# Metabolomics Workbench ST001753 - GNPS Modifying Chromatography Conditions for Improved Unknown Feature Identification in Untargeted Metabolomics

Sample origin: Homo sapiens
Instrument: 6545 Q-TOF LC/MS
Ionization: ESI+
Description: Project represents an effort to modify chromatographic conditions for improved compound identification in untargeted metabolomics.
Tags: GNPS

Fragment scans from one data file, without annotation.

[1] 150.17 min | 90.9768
|mass/charge|I|
|:---|:---|
|41.0389|50|
|46.9869|13|
|47.0680|18|
|65.0383|100|

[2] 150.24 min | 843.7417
|mass/charge|I|
|:---|:---|
|226.9511|4|
|558.1564|2|
|573.4669|3|
|588.4880|3|
|593.7983|2|
|630.3086|5|
|661.3034|2|
|717.4196|2|
|761.5743|3|
|776.0528|3|
|797.3448|4|
|809.2829|10|
|827.5032|2|
|843.7407|100|

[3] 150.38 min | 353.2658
|mass/charge|I|
|:---|:---|
|73.0393|29|
|90.9727|48|
|97.1015|40|
|123.0441|33|
|143.0323|29|
|158.9636|26|
|216.8100|25|
|310.1551|57|
|353.2650|100|

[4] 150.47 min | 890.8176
|mass/charge|I|
|:---|:---|
|64.9758|14|
|156.9849|19|
|158.9666|8|
|184.0733|16|
|414.8642|9|
|472.9020|12|
|492.8408|6|
|550.8329|8|
|575.5029|13|
|577.5045|6|
|605.5300|5|
|719.5238|5|
|805.5378|14|
|890.8151|100|

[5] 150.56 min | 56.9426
|mass/charge|I|
|:---|:---|
|41.0255|4|
|41.0401|15|
|56.9425|100|

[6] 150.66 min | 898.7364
|mass/charge|I|
|:---|:---|
|175.1494|1|
|188.0942|2|
|265.2495|1|
|294.9265|1|
|322.2438|1|
|622.5756|1|
|770.7901|2|
|898.7320|100|

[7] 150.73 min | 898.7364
|mass/charge|I|
|:---|:---|
|40.9625|1|
|47.0684|1|
|90.9803|1|
|373.1601|1|
|497.8324|1|
|571.4727|1|
|684.6099|1|
|694.8792|1|
|865.0058|1|
|878.5519|1|
|898.7330|100|

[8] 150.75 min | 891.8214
|mass/charge|I|
|:---|:---|
|310.2278|2|
|416.8737|2|
|436.9084|2|
|578.5145|3|
|603.5399|12|
|619.8267|6|
|628.8470|2|
|688.8054|2|
|703.9827|2|
|715.0742|8|
|777.8877|5|
|850.9488|3|
|875.2897|3|
|891.8148|100|

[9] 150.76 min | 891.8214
|mass/charge|I|
|:---|:---|
|142.9313|3|
|226.9473|9|
|430.9004|7|
|510.7567|5|
|577.5213|6|
|577.8013|3|
|589.5213|3|
|598.8406|3|
|603.5143|4|
|604.5408|4|
|614.3797|8|
|630.4783|6|
|820.9297|5|
|891.8167|100|

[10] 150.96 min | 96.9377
|mass/charge|I|
|:---|:---|
|42.0350|16|
|46.9863|13|
|54.9376|27|
|55.0450|16|
|55.9450|100|
|62.9829|47|
|64.9771|17|
|68.9823|27|
|69.0432|8|
|82.0470|43|

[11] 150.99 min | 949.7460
|mass/charge|I|
|:---|:---|
|90.0914|11|
|881.7547|100|
|882.7606|21|

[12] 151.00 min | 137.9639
|mass/charge|I|
|:---|:---|
|64.9775|100|
|65.0084|5|
|67.0534|16|
|106.0006|17|
|120.0774|16|
